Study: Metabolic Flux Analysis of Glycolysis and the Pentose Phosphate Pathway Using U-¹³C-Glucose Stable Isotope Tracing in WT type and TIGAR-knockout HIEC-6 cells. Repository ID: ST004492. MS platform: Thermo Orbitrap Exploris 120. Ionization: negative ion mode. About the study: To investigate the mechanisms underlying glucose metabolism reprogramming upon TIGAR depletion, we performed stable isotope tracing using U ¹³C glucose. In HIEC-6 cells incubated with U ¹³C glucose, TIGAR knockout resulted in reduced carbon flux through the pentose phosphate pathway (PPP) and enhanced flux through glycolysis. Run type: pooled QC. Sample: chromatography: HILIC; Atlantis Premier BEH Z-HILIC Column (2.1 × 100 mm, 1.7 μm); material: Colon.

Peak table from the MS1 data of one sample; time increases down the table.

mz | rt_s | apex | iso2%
929.5022 | 33 | 1.0e5 | -
550.3146 | 33 | 1.0e5 | -
579.3895 | 33 | 1.0e5 | -
917.5374 | 33 | 1.0e5 | -
965.5303 | 33 | 9.9e4 | -
481.2359 | 33 | 9.6e4 | -
576.3298 | 33 | 9.4e4 | -
855.5017 | 33 | 9.3e4 | -
650.3653 | 33 | 9.0e4 | -
915.5215 | 33 | 8.6e4 | -
536.2070 | 33 | 8.5e4 | -
807.5000 | 33 | 7.5e4 | -
731.3070 | 33 | 7.3e4 | -
676.3814 | 33 | 7.0e4 | -
449.3266 | 33 | 6.8e4 | -
534.3569 | 33 | 6.8e4 | -
553.3079 | 33 | 6.5e4 | -
483.2733 | 33 | 6.4e4 | -
432.3119 | 33 | 6.2e4 | -
634.3331 | 33 | 5.8e4 | -
409.3430 | 33 | 5.7e4 | -
534.2875 | 33 | 4.6e4 | -
391.2852 | 33 | 1.7e5 | -
600.2030 | 33 | 1.7e5 | -
444.2231 | 33 | 1.7e5 | -
951.5411 | 33 | 1.6e5 | -
578.2186 | 33 | 1.6e5 | -
678.3973 | 33 | 1.5e5 | -
466.2936 | 33 | 1.5e5 | -
517.2547 | 33 | 1.3e5 | -
947.5108 | 33 | 1.2e5 | -
624.2036 | 33 | 1.1e5 | -
692.4490 | 33 | 1.1e5 | -
466.3295 | 33 | 1.1e5 | -
740.4912 | 33 | 1.1e5 | -
457.2352 | 33 | 1.1e5 | -
713.4729 | 33 | 1.0e5 | -
562.3120 | 33 | 8.6e4 | -
467.1739 | 33 | 8.4e4 | -
718.4652 | 33 | 8.1e4 | -
501.2165 | 33 | 7.6e4 | -
483.2513 | 33 | 6.0e4 | -
963.5058 | 33 | 5.5e4 | -
650.4388 | 33 | 5.1e4 | -
968.5560 | 33 | 4.5e4 | -
433.2358 | 33 | 4.5e4 | -
443.1359 | 33 | 4.4e4 | -
751.4344 | 34 | 1.6e5 | -
777.4490 | 34 | 1.4e5 | -
484.3041 | 34 | 9.4e4 | -
779.4635 | 34 | 8.9e4 | -
560.2970 | 34 | 8.5e4 | -
518.2858 | 34 | 5.3e4 | -
410.2671 | 34 | 4.6e4 | -
407.2205 | 34 | 4.3e4 | -
390.0285 | 34 | 8.6e4 | -
664.2834 | 34 | 3.9e4 | -
522.2610 | 34 | 2.1e4 | -
415.0941 | 35 | 9.6e4 | -
749.4180 | 35 | 3.1e4 | -
391.0497 | 35 | 2.2e4 | -
792.5711 | 35 | 4.2e4 | -
846.6172 | 36 | 2.5e4 | -
582.3444 | 36 | 2.2e4 | -
435.9829 | 36 | 2.3e4 | -
551.0321 | 37 | 2.4e4 | -
457.2265 | 37 | 3.6e4 | -
392.9765 | 38 | 2.8e4 | -
459.1660 | 38 | 7.1e4 | -
430.1971 | 38 | 2.1e4 | -
443.1707 | 39 | 8.4e4 | -
444.1743 | 41 | 3.4e4 | -
393.1009 | 41 | 2.2e4 | -
497.1671 | 45 | 5.3e4 | -
448.3067 | 46 | 9.2e4 | -
456.0370 | 50 | 2.7e4 | -
475.1609 | 61 | 4.7e4 | -
432.9893 | 62 | 6.0e4 | 44
457.0338 | 63 | 1.3e5 | 3
460.0084 | 63 | 3.4e4 | -
539.0367 | 63 | 3.1e4 | -
514.9487 | 63 | 2.4e4 | -
514.9921 | 63 | 2.3e4 | -
473.0076 | 63 | 4.5e4 | -
551.9907 | 63 | 3.7e4 | 13
550.9924 | 63 | 2.3e4 | -
391.0046 | 64 | 1.3e5 | 11
751.0697 | 64 | 3.1e4 | -
469.9875 | 64 | 2.8e4 | -
723.4027 | 64 | 2.5e4 | -
508.9403 | 65 | 4.2e4 | 19
426.9631 | 65 | 3.6e4 | -
492.9665 | 65 | 1.5e5 | 8
474.9558 | 65 | 1.3e5 | 9
446.0392 | 65 | 6.2e4 | -
603.0678 | 65 | 5.8e4 | -
765.1581 | 65 | 5.6e4 | 18
490.9296 | 65 | 5.0e4 | 15
568.2678 | 65 | 4.7e4 | -
445.0410 | 65 | 4.5e4 | -
427.0786 | 65 | 4.3e4 | -
745.0607 | 65 | 3.8e4 | 27
575.0776 | 65 | 3.5e4 | -
787.1410 | 65 | 3.5e4 | -
503.9980 | 65 | 3.3e4 | 40
681.0120 | 65 | 2.8e4 | -
454.0000 | 65 | 2.8e4 | -
533.0104 | 65 | 2.8e4 | -
666.0633 | 65 | 2.7e4 | -
809.1241 | 65 | 2.6e4 | -
502.9997 | 65 | 2.6e4 | -
463.0128 | 65 | 2.6e4 | -
595.1767 | 65 | 2.5e4 | -
699.2447 | 65 | 2.4e4 | -
390.1252 | 65 | 2.3e4 | -
619.0418 | 65 | 2.3e4 | -
528.0433 | 65 | 2.3e4 | -
644.0837 | 65 | 2.3e4 | -
464.0116 | 65 | 2.2e4 | -
673.9809 | 65 | 2.2e4 | 46
499.9777 | 65 | 2.2e4 | -
639.1410 | 65 | 2.2e4 | -
433.0853 | 66 | 1.6e5 | -
411.0073 | 66 | 8.5e4 | -
449.0593 | 66 | 6.3e4 | 37
597.0602 | 66 | 4.6e4 | -
511.0291 | 66 | 4.1e4 | -
405.0961 | 66 | 3.5e4 | -
413.0038 | 66 | 3.0e4 | -
518.0631 | 66 | 3.0e4 | -
424.0574 | 66 | 2.6e4 | -
491.0446 | 66 | 2.5e4 | -
805.3737 | 66 | 2.5e4 | -
524.2997 | 67 | 8.5e4 | -
570.2821 | 67 | 2.5e4 | -
546.2827 | 70 | 2.4e4 | -
643.2888 | 72 | 5.3e4 | -
622.3079 | 72 | 5.0e4 | -
645.3042 | 74 | 4.5e4 | -
544.2663 | 74 | 3.9e4 | -
657.2797 | 75 | 2.3e4 | -
523.2871 | 76 | 5.6e4 | -
621.3042 | 77 | 1.5e5 | -
681.3231 | 78 | 7.3e4 | 9
595.2891 | 78 | 3.4e4 | -
701.2912 | 78 | 2.7e4 | -
679.3074 | 79 | 3.2e4 | -
494.2524 | 79 | 2.2e4 | -
598.3080 | 80 | 1.5e5 | -
585.3046 | 82 | 2.9e4 | -
415.9757 | 84 | 2.2e4 | -
569.2727 | 86 | 4.2e4 | -
571.2889 | 86 | 7.3e4 | -
572.2923 | 88 | 2.2e4 | -
503.1958 | 93 | 2.4e4 | -
854.2523 | 95 | 3.1e4 | -
478.8206 | 95 | 2.5e4 | -
668.7866 | 95 | 2.5e4 | 25
767.2591 | 95 | 2.1e4 | -
741.8085 | 96 | 1.5e5 | -
688.7789 | 96 | 1.4e5 | 17
456.8386 | 96 | 1.4e5 | 6
842.7598 | 96 | 1.2e5 | -
603.8014 | 96 | 1.2e5 | -
773.7565 | 96 | 1.1e5 | -
626.7936 | 96 | 1.1e5 | -
541.8163 | 96 | 1.1e5 | -
642.7666 | 96 | 1.0e5 | 12
858.7336 | 96 | 9.4e4 | -
480.8590 | 96 | 8.5e4 | -
749.7278 | 96 | 8.2e4 | 16
557.7897 | 96 | 8.0e4 | 14
664.7499 | 96 | 7.8e4 | 18
834.7049 | 96 | 7.4e4 | 11
650.8139 | 96 | 7.4e4 | -
518.8238 | 96 | 7.3e4 | -
727.7434 | 96 | 7.1e4 | -
565.8366 | 96 | 7.0e4 | -
579.7715 | 96 | 6.4e4 | 13
648.7756 | 96 | 6.1e4 | -
919.6822 | 96 | 6.1e4 | -
765.7026 | 96 | 5.7e4 | 21
563.7980 | 96 | 5.5e4 | -
666.7878 | 96 | 5.5e4 | -
711.7712 | 96 | 5.5e4 | -
751.7652 | 96 | 5.5e4 | -
684.2971 | 96 | 5.4e4 | -
818.7301 | 96 | 5.1e4 | -
943.7112 | 96 | 5.0e4 | -
735.7914 | 96 | 4.7e4 | -
911.7632 | 96 | 4.6e4 | -
704.7525 | 96 | 4.6e4 | -
1012.7147 | 96 | 4.2e4 | -
828.6926 | 96 | 3.9e4 | -
581.8102 | 96 | 3.8e4 | -
769.2748 | 96 | 3.7e4 | -
789.7308 | 96 | 3.7e4 | -
1004.6584 | 96 | 3.6e4 | -
573.7606 | 96 | 3.6e4 | 61
496.8330 | 96 | 3.4e4 | -
1028.6881 | 96 | 3.1e4 | -
679.6973 | 96 | 2.9e4 | -
682.2819 | 96 | 2.9e4 | -
793.8524 | 96 | 2.8e4 | -
493.7684 | 96 | 2.7e4 | -
796.7481 | 96 | 2.6e4 | -
775.7555 | 96 | 2.5e4 | -
764.6741 | 96 | 2.5e4 | -
939.2291 | 96 | 2.4e4 | -
820.7691 | 96 | 2.4e4 | -
719.6902 | 96 | 2.4e4 | -
849.6493 | 96 | 2.4e4 | -
878.8307 | 96 | 2.4e4 | -
619.7752 | 96 | 2.3e4 | 31
663.7243 | 96 | 2.3e4 | -
559.8142 | 96 | 2.2e4 | -
889.6446 | 96 | 2.2e4 | -
594.7198 | 96 | 2.2e4 | -
605.8007 | 96 | 2.1e4 | -
988.6841 | 96 | 2.1e4 | -
866.6540 | 96 | 2.1e4 | -
826.7859 | 96 | 8.0e4 | -
927.7371 | 96 | 7.2e4 | -
850.6796 | 96 | 5.4e4 | 18
733.7527 | 96 | 5.3e4 | -
472.8132 | 96 | 5.2e4 | -
812.7197 | 96 | 5.0e4 | -
658.7383 | 96 | 4.9e4 | 54
743.7154 | 96 | 4.9e4 | 37
935.6569 | 96 | 3.9e4 | -
680.7243 | 96 | 3.3e4 | 33
1020.6327 | 96 | 3.3e4 | -
874.7101 | 96 | 3.3e4 | -
903.7078 | 96 | 3.2e4 | -
433.8463 | 96 | 3.1e4 | -
408.7905 | 96 | 3.0e4 | -
595.7457 | 96 | 2.8e4 | -
836.7452 | 96 | 2.7e4 | -
959.6867 | 96 | 2.6e4 | -
578.7464 | 96 | 2.6e4 | -
996.7408 | 96 | 2.3e4 | -
504.8496 | 96 | 2.2e4 | -
804.6675 | 96 | 2.2e4 | -
458.8617 | 96 | 2.1e4 | -
435.9477 | 111 | 2.8e4 | -
393.9624 | 121 | 2.2e4 | -
470.8822 | 121 | 3.3e4 | -
399.9795 | 121 | 4.9e4 | -
481.9829 | 121 | 7.5e4 | -
469.8841 | 123 | 2.4e4 | -
552.8861 | 123 | 3.0e4 | -
398.9820 | 124 | 3.6e4 | -
480.9849 | 125 | 5.5e4 | -
587.0418 | 126 | 5.3e4 | 15
505.0386 | 126 | 3.7e4 | -
575.9425 | 126 | 2.1e4 | -
486.0671 | 126 | 2.1e4 | -
603.0156 | 126 | 2.1e4 | -
504.0401 | 127 | 4.9e4 | -
786.0592 | 127 | 2.8e4 | -
972.1238 | 127 | 2.4e4 | -
658.0181 | 127 | 2.3e4 | -
405.1641 | 128 | 6.5e4 | -
467.0730 | 128 | 4.7e4 | 43
812.1344 | 128 | 4.0e4 | -
791.1400 | 128 | 2.9e4 | -
704.0565 | 128 | 2.9e4 | -
893.1074 | 128 | 2.7e4 | -
960.1709 | 128 | 2.6e4 | -
605.1788 | 128 | 2.4e4 | -
627.0699 | 128 | 2.2e4 | -
515.1384 | 128 | 1.5e5 | -
609.0999 | 128 | 1.2e5 | -
915.1684 | 128 | 8.9e4 | -
878.1684 | 128 | 5.2e4 | -
727.1091 | 128 | 5.0e4 | -
917.1912 | 128 | 4.5e4 | -
1000.1909 | 128 | 4.3e4 | -
808.1195 | 128 | 3.9e4 | -
913.1709 | 128 | 3.3e4 | -
883.2415 | 128 | 3.1e4 | -
904.2157 | 128 | 3.0e4 | -
678.1547 | 128 | 2.9e4 | -
440.0997 | 128 | 2.6e4 | -
833.1654 | 129 | 1.6e5 | -
937.2246 | 129 | 1.5e5 | -
925.2697 | 129 | 1.5e5 | 22
1020.2272 | 129 | 1.4e5 | -
832.1667 | 129 | 1.2e5 | -
1019.2278 | 129 | 1.2e5 | -
448.0655 | 129 | 1.1e5 | -
702.1991 | 129 | 1.0e5 | -
532.1761 | 129 | 9.0e4 | -
608.1073 | 129 | 8.7e4 | -
636.1732 | 129 | 8.7e4 | -
504.2630 | 129 | 8.2e4 | -
807.2564 | 129 | 8.1e4 | -
996.1770 | 129 | 7.6e4 | 59
691.1045 | 129 | 7.6e4 | -
918.1907 | 129 | 7.6e4 | 27
835.1905 | 129 | 7.4e4 | -
611.0976 | 129 | 7.0e4 | -
1023.2458 | 129 | 6.7e4 | 30
914.1694 | 129 | 6.6e4 | -
809.1167 | 129 | 6.5e4 | -
554.1698 | 129 | 6.4e4 | -
598.2012 | 129 | 6.2e4 | 31
636.1213 | 129 | 6.2e4 | -
801.2398 | 129 | 5.5e4 | -
741.2305 | 129 | 5.5e4 | -
404.0784 | 129 | 5.4e4 | -
753.1833 | 129 | 5.4e4 | -
728.1071 | 129 | 5.3e4 | -
718.1732 | 129 | 5.1e4 | -
719.2364 | 129 | 4.9e4 | -
831.1677 | 129 | 4.8e4 | -
941.2435 | 129 | 4.6e4 | -
691.0650 | 129 | 4.4e4 | -
1018.2296 | 129 | 4.3e4 | -
983.2226 | 129 | 4.0e4 | -
556.1424 | 129 | 3.8e4 | -
1001.2562 | 129 | 3.7e4 | -
429.0374 | 129 | 3.7e4 | -
601.3243 | 129 | 3.5e4 | -
531.1121 | 129 | 3.2e4 | -
680.2044 | 129 | 3.1e4 | -
399.2173 | 129 | 3.1e4 | -
798.2175 | 129 | 3.0e4 | -
703.2590 | 129 | 3.0e4 | -
572.1315 | 129 | 3.0e4 | -
596.1522 | 129 | 2.9e4 | -
890.1237 | 129 | 2.9e4 | -
428.0756 | 129 | 2.9e4 | -
426.9630 | 129 | 2.9e4 | -
431.0356 | 129 | 2.7e4 | -
823.1855 | 129 | 2.6e4 | -
717.1270 | 129 | 2.6e4 | -
988.2987 | 129 | 2.4e4 | -
635.1245 | 129 | 2.4e4 | -
684.1016 | 129 | 2.4e4 | -
785.2625 | 129 | 2.3e4 | -
817.2133 | 129 | 2.3e4 | -
1013.1499 | 129 | 2.3e4 | -
726.1102 | 129 | 2.3e4 | -
630.1528 | 129 | 2.3e4 | -
507.0217 | 129 | 2.2e4 | -
1007.2728 | 129 | 1.3e5 | 32
411.1409 | 129 | 1.2e5 | 15
614.1788 | 129 | 1.2e5 | -
836.1858 | 129 | 1.2e5 | 31
924.2698 | 129 | 1.1e5 | -
725.2536 | 129 | 1.1e5 | -
509.1212 | 129 | 1.0e5 | -
796.1606 | 129 | 9.7e4 | -
1006.2734 | 129 | 7.7e4 | -
649.1240 | 129 | 7.4e4 | -
754.1825 | 129 | 7.1e4 | 35
516.1983 | 129 | 6.9e4 | -
429.0736 | 129 | 6.3e4 | -
526.1649 | 129 | 6.1e4 | -
936.2249 | 129 | 6.0e4 | -
795.1677 | 129 | 5.8e4 | -
810.1154 | 129 | 5.8e4 | -
696.1820 | 129 | 5.7e4 | -
648.1249 | 129 | 5.4e4 | -
554.1413 | 129 | 4.9e4 | -
891.1212 | 129 | 4.1e4 | -
427.0400 | 129 | 3.9e4 | -
690.0669 | 129 | 3.5e4 | -
896.1974 | 129 | 3.5e4 | -
889.2595 | 129 | 3.5e4 | -
491.0938 | 129 | 3.5e4 | -
436.1064 | 129 | 3.3e4 | -
713.0469 | 129 | 3.1e4 | -
978.2022 | 129 | 2.9e4 | -
895.1984 | 129 | 2.7e4 | -
994.1807 | 129 | 2.3e4 | -
485.0718 | 129 | 2.2e4 | -
894.0957 | 129 | 2.2e4 | -
905.1881 | 129 | 2.2e4 | -
905.2334 | 129 | 2.2e4 | -
896.1362 | 129 | 2.2e4 | -
902.2152 | 130 | 1.4e5 | -
901.2155 | 130 | 9.0e4 | -
813.1318 | 130 | 5.7e4 | 24
493.1438 | 130 | 5.6e4 | -
984.2195 | 130 | 5.5e4 | 26
690.1101 | 130 | 5.3e4 | -
718.1272 | 130 | 4.4e4 | -
504.0043 | 130 | 4.3e4 | -
622.0515 | 130 | 4.3e4 | -
814.1928 | 130 | 4.2e4 | -
995.1783 | 130 | 4.2e4 | -
709.1352 | 130 | 3.3e4 | -
778.1845 | 130 | 3.1e4 | -
391.1249 | 130 | 3.1e4 | -
784.2016 | 130 | 3.1e4 | -
877.1710 | 130 | 3.1e4 | -
610.1590 | 130 | 2.7e4 | -
1035.2024 | 130 | 2.7e4 | -
